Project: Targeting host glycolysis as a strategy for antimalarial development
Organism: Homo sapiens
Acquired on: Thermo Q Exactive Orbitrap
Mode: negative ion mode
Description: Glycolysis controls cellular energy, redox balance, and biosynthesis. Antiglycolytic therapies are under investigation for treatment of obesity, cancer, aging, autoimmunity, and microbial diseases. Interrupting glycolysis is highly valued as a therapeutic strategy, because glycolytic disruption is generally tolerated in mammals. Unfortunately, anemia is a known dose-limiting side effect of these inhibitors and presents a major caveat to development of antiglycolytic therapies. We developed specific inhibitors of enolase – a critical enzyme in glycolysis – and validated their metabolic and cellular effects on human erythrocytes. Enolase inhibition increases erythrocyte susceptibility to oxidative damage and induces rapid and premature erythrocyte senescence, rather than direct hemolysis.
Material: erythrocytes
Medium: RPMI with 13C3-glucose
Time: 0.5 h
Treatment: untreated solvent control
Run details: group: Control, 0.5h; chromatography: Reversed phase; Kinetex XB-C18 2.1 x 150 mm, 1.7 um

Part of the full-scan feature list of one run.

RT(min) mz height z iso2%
0.12 211.133 7.4e3 - -
0.13 124.003 8.7e3 - -
0.13 235.961 8.4e3 - -
0.13 238.119 7.2e3 - -
0.14 213.149 9.3e3 - -
0.14 115.030 7.5e3 - -
0.14 99.055 7.1e3 - -
0.17 94.039 8.5e3 - -
0.18 171.047 8.3e3 - -
0.18 210.060 7.8e3 - -
0.18 141.054 7.7e3 - -
0.19 141.010 7.2e3 - -
0.19 201.112 7.0e3 - -
0.21 123.044 9.8e3 - -
0.21 121.050 7.4e3 - -
0.21 171.065 7.0e3 - -
0.22 219.007 8.9e3 - -
0.23 237.978 9.4e3 - -
0.23 195.077 9.0e3 - -
0.23 134.060 8.6e3 - -
0.23 149.023 8.1e3 - -
0.23 131.089 7.9e3 - -
0.23 142.061 6.8e3 - -
0.25 157.011 8.5e3 - -
0.25 97.028 8.3e3 - -
0.25 257.925 6.9e3 - -
0.25 238.975 6.1e3 - -
0.26 118.049 8.7e3 - -
0.26 223.118 8.5e3 - -
0.27 205.072 7.8e3 - -
0.27 63.991 7.2e3 - -
0.30 101.006 7.6e3 - -
0.31 209.057 9.8e3 - -
0.31 338.060 9.0e3 - -
0.31 82.016 8.7e3 - -
0.31 305.023 8.0e3 - -
0.32 180.066 8.2e3 - -
0.34 183.040 8.3e3 - -
0.34 115.002 6.3e3 - -
0.35 195.051 7.8e3 - -
0.36 393.963 8.1e3 - -
0.36 192.077 7.0e3 - -
0.37 74.031 7.9e3 - -
0.37 157.011 7.6e3 - -
0.39 260.104 9.9e3 - -
0.39 148.039 8.6e3 - -
0.39 353.049 7.8e3 - -
0.39 80.000 7.4e3 - -
0.40 164.034 9.8e3 - -
0.40 168.029 8.7e3 - -
0.40 238.119 8.6e3 - -
0.40 118.931 8.2e3 - -
0.41 185.081 9.7e3 - -
0.41 125.927 8.7e3 - -
0.41 185.056 8.5e3 - -
0.43 235.961 9.8e3 - -
0.43 165.054 7.1e3 - -
0.43 123.030 6.0e3 - -
0.44 213.149 8.3e3 - -
0.45 154.995 8.3e3 - -
0.45 183.004 7.8e3 - -
0.45 210.060 7.8e3 - -
0.45 428.873 7.4e3 - -
0.46 129.065 9.7e3 - -
0.46 75.026 8.9e3 - -
0.46 73.039 8.1e3 - -
0.46 180.049 7.8e3 - -
0.48 90.922 7.0e3 - -
0.49 134.895 9.2e3 - -
0.50 106.917 6.9e3 - -
0.52 124.002 7.1e3 - -
0.53 275.966 9.6e3 - -
0.53 80.964 9.6e3 - -
0.53 94.039 9.6e3 - -
0.53 187.097 8.7e3 - -
0.53 171.065 8.4e3 - -
0.53 108.055 7.2e3 - -
0.54 170.027 8.7e3 - -
0.54 115.021 8.0e3 - -
0.54 428.873 6.5e3 - -
0.56 85.011 8.8e3 - -
0.56 211.133 8.6e3 - -
0.56 130.094 8.4e3 - -
0.56 173.056 7.0e3 - -
0.56 142.995 6.9e3 - -
0.56 178.043 6.5e3 - -
0.56 221.060 5.8e3 - -
0.57 165.029 8.6e3 - -
0.57 116.919 8.6e3 - -
0.58 172.097 9.1e3 - -
0.58 86.000 8.9e3 - -
0.58 121.050 8.1e3 - -
0.58 186.051 8.1e3 - -
0.58 141.010 7.6e3 - -
0.58 242.220 7.3e3 - -
0.60 92.033 8.9e3 - -
0.60 168.077 8.0e3 - -
0.61 159.047 7.3e3 - -
0.61 141.054 6.7e3 - -
0.62 125.023 8.4e3 - -
0.62 184.035 7.8e3 - -
0.62 149.023 7.4e3 - -
0.62 165.055 7.0e3 - -
0.63 61.988 6.8e3 - -
0.65 225.087 8.9e3 - -
0.65 163.039 8.6e3 - -
0.65 393.963 7.9e3 - -
0.65 131.089 7.8e3 - -
0.65 173.056 7.5e3 - -
0.65 171.047 7.2e3 - -
0.66 97.028 8.2e3 - -
0.67 353.049 8.0e3 - -
0.67 83.049 7.8e3 - -
0.67 123.030 6.5e3 - -
0.69 305.023 9.5e3 - -
0.69 209.067 8.0e3 - -
0.69 167.081 7.2e3 - -
0.69 180.058 7.0e3 - -
0.70 125.071 9.9e3 - -
0.70 211.133 7.3e3 - -
0.70 190.985 7.0e3 - -
0.70 205.072 6.9e3 - -
0.71 118.931 8.9e3 - -
0.71 127.997 8.4e3 - -
0.71 99.055 8.0e3 - -
0.71 138.038 7.5e3 - -
0.72 123.044 9.2e3 - -
0.72 267.065 7.0e3 - -
0.75 74.989 8.1e3 - -
0.75 171.065 7.8e3 - -
0.75 151.014 7.5e3 - -
0.78 180.066 8.4e3 - -
0.79 77.012 7.0e3 - -
0.79 194.988 6.2e3 - -
0.80 307.080 8.3e3 - -
0.81 353.049 8.4e3 - -
0.81 63.991 7.4e3 - -
0.83 208.072 6.4e3 - -
0.84 123.038 7.2e3 - -
0.84 141.010 6.8e3 - -
0.84 163.050 6.4e3 - -
0.84 137.042 6.0e3 - -
0.85 159.047 7.6e3 - -
0.87 178.050 8.9e3 - -
0.87 149.023 8.5e3 - -
0.87 125.927 8.3e3 - -
0.87 80.000 7.0e3 - -
0.87 219.175 6.6e3 - -
0.88 91.930 8.7e3 - -
0.88 89.924 7.6e3 - -
0.91 148.024 6.0e3 - -
0.92 187.133 6.2e3 - -
0.93 197.092 9.4e3 - -
0.93 97.028 8.5e3 - -
0.93 159.065 7.7e3 - -
0.93 201.112 6.6e3 - -
0.95 183.040 8.2e3 - -
0.95 118.049 7.2e3 - -
0.95 73.019 6.6e3 - -
0.95 94.039 6.3e3 - -
0.96 173.081 9.9e3 - -
0.96 175.995 8.9e3 - -
0.96 275.966 8.8e3 - -
0.96 151.014 7.1e3 - -
0.96 219.007 6.7e3 - -
0.96 393.963 6.2e3 - -
0.97 172.097 9.3e3 - -
0.97 267.066 8.2e3 - -
0.97 73.039 7.5e3 - -
0.97 163.039 6.8e3 - -
0.97 106.917 6.6e3 - -
0.99 69.010 7.3e3 - -
1.00 131.008 8.7e3 - -
1.00 154.995 8.5e3 - -
1.00 143.008 7.9e3 - -
1.00 83.026 7.8e3 - -
1.00 123.030 7.7e3 - -
1.00 193.061 6.4e3 - -
1.01 223.118 8.4e3 - -
1.01 140.082 6.8e3 - -
1.02 305.023 7.9e3 - -
1.02 74.031 7.7e3 - -
1.02 77.011 7.0e3 - -
1.02 213.149 7.0e3 - -
1.02 60.008 6.0e3 - -
1.04 157.011 9.2e3 - -
1.04 307.080 8.0e3 - -
1.05 219.175 8.7e3 - -
1.46 118.999 9.9e3 - -
1.52 167.996 9.8e3 - -
1.56 215.004 9.1e3 - -
1.57 168.065 8.8e3 - -
1.59 111.044 7.4e3 - -
1.70 141.010 9.5e3 - -
1.70 118.950 8.4e3 - -
1.70 203.990 8.1e3 - -
1.70 99.055 8.0e3 - -
1.71 223.118 9.1e3 - -
1.71 225.062 7.3e3 - -
1.73 178.043 7.1e3 - -
1.75 215.042 8.1e3 - -
1.83 195.077 8.0e3 - -
1.84 167.056 9.6e3 - -
1.84 118.950 9.1e3 - -
1.84 185.056 7.7e3 - -
1.84 150.947 7.3e3 - -
1.85 115.001 9.6e3 - -
1.85 183.040 9.0e3 - -
1.85 168.065 8.4e3 - -
1.85 260.104 8.0e3 - -
1.86 115.022 8.2e3 - -
1.88 392.965 9.2e3 - -
1.88 198.051 9.1e3 - -
1.92 83.032 9.8e3 - -
1.92 157.097 9.2e3 - -
1.92 123.038 8.2e3 - -
1.93 88.047 9.8e3 - -
1.93 157.011 7.9e3 - -
1.96 178.050 7.9e3 - -
1.97 103.030 9.1e3 - -
1.97 172.957 8.4e3 - -
1.97 179.045 7.4e3 - -
1.98 197.092 9.1e3 - -
1.98 187.133 7.9e3 - -
1.98 141.054 7.9e3 - -
1.98 143.009 7.7e3 - -
1.99 190.949 7.5e3 - -
2.01 237.973 8.4e3 - -
2.01 203.990 8.1e3 - -
2.02 143.081 9.4e3 - -
2.05 225.088 9.2e3 - -
2.05 338.989 8.3e3 - -
2.06 143.990 9.0e3 - -
2.06 155.070 7.9e3 - -
2.06 171.065 7.6e3 - -
2.07 210.921 9.6e3 - -
2.07 102.063 9.4e3 - -
2.07 189.979 8.6e3 - -
2.07 353.049 8.0e3 - -
2.07 195.051 7.7e3 - -
2.08 115.022 8.0e3 - -
2.10 109.998 9.0e3 - -
2.10 190.985 7.4e3 - -
2.12 142.995 6.2e3 - -
2.15 225.062 6.3e3 - -
2.16 141.054 7.5e3 - -
2.16 116.919 7.1e3 - -
2.19 74.989 7.3e3 - -
2.19 130.094 6.7e3 - -
2.20 147.967 9.7e3 - -
2.20 237.973 9.5e3 - -
2.20 151.061 8.3e3 - -
2.20 198.051 7.6e3 - -
2.20 151.014 7.0e3 - -
2.22 116.042 8.9e3 - -
2.22 267.065 7.9e3 - -
2.22 148.039 7.1e3 - -
2.22 168.029 7.1e3 - -
2.23 178.043 8.6e3 - -
2.23 184.035 8.2e3 - -
2.25 124.003 8.2e3 - -
2.25 160.060 8.0e3 - -
2.25 205.072 7.6e3 - -
2.25 170.027 7.4e3 - -
2.25 143.008 7.4e3 - -
2.27 160.039 8.2e3 - -
2.27 178.050 7.2e3 - -
2.27 74.031 7.2e3 - -
2.27 264.160 7.0e3 - -
2.28 195.077 9.3e3 - -
2.28 101.006 8.4e3 - -
2.28 171.065 7.4e3 - -
2.28 118.950 7.3e3 - -
2.28 137.071 6.4e3 - -
2.29 116.958 8.6e3 - -
2.29 123.030 7.9e3 - -
2.31 119.008 9.5e3 - -
2.31 338.988 8.8e3 - -
2.31 164.034 8.3e3 - -
2.31 185.056 8.2e3 - -
2.31 213.149 7.9e3 - -
2.31 144.040 6.4e3 - -
2.35 270.943 8.5e3 - -
2.35 214.071 7.3e3 - -
2.36 167.056 8.3e3 - -
2.36 174.946 8.3e3 - -
2.36 115.002 7.6e3 - -
2.36 209.067 6.2e3 - -
2.37 97.028 9.0e3 - -
2.37 106.917 8.3e3 - -
2.37 195.051 7.7e3 - -
2.37 142.086 7.6e3 - -
2.39 183.040 8.2e3 - -
2.39 131.008 7.2e3 - -
2.39 133.013 7.2e3 - -
2.40 370.923 7.1e3 - -
2.40 142.061 6.8e3 - -
2.41 121.050 9.2e3 - -
2.41 103.030 6.0e3 - -
2.42 267.065 9.8e3 - -
2.42 183.138 7.4e3 - -
2.42 305.023 7.2e3 - -
2.44 198.051 8.3e3 - -
2.44 138.038 7.4e3 - -
2.44 168.029 6.1e3 - -
2.45 157.011 9.4e3 - -
2.45 434.266 8.7e3 - -
2.46 161.011 8.3e3 - -
2.46 219.175 6.9e3 - -
2.50 134.060 6.7e3 - -
2.53 115.002 7.1e3 - -
2.54 149.023 9.5e3 - -
2.54 80.980 7.5e3 - -
2.56 353.049 7.9e3 - -
2.56 125.927 7.5e3 - -
2.56 154.995 7.3e3 - -
2.56 160.039 6.9e3 - -
2.56 211.133 6.3e3 - -
2.57 79.956 7.9e3 - -
2.58 187.133 8.5e3 - -
2.58 177.058 7.7e3 - -
2.60 305.023 8.7e3 - -
2.60 222.120 6.1e3 - -
2.61 209.067 7.0e3 - -
2.61 163.039 6.2e3 - -
2.62 184.035 8.1e3 - -
2.62 73.039 7.7e3 - -
2.62 179.082 7.6e3 - -
2.62 267.065 7.6e3 - -
2.62 208.072 7.2e3 - -
2.62 223.028 7.1e3 - -
2.63 238.119 9.0e3 - -
2.63 143.990 7.0e3 - -
2.63 190.985 6.3e3 - -
2.63 171.047 5.9e3 - -
2.65 89.924 9.6e3 - -
2.65 223.118 8.5e3 - -
2.65 173.056 8.3e3 - -
2.65 141.054 8.0e3 - -
2.65 192.077 8.0e3 - -
2.65 178.043 6.9e3 - -
2.66 108.055 8.8e3 - -
2.66 237.973 8.7e3 - -
2.67 143.008 8.6e3 - -
2.67 77.011 7.8e3 - -
2.67 171.065 6.7e3 - -
2.67 209.092 6.4e3 - -
2.69 142.086 7.5e3 - -
2.70 131.089 8.7e3 - -
2.70 106.917 7.4e3 - -
2.70 213.149 6.9e3 - -
2.73 175.995 9.0e3 - -
2.73 130.094 9.0e3 - -
2.73 393.963 8.7e3 - -
2.73 124.002 7.5e3 - -
2.74 86.000 7.4e3 - -
2.74 130.058 7.0e3 - -
2.77 69.010 7.6e3 - -
2.77 89.924 7.4e3 - -
2.77 118.049 6.9e3 - -
2.78 353.049 8.1e3 - -
2.78 116.919 7.9e3 - -
2.78 183.004 6.5e3 - -
2.79 125.927 8.9e3 - -
2.79 148.039 8.4e3 - -
2.79 148.024 6.0e3 - -
2.80 208.072 6.9e3 - -
2.82 223.118 9.1e3 - -
2.82 159.065 8.0e3 - -
2.82 167.081 7.8e3 - -
2.82 198.051 7.7e3 - -
2.82 151.014 6.7e3 - -
2.83 186.051 7.8e3 - -
2.84 131.008 7.5e3 - -
2.86 149.023 7.5e3 - -
2.87 235.961 7.9e3 - -
2.92 75.026 9.4e3 - -
2.92 369.925 8.5e3 - -
2.94 133.013 6.1e3 - -
2.95 173.046 7.9e3 - -
2.96 184.035 7.5e3 - -
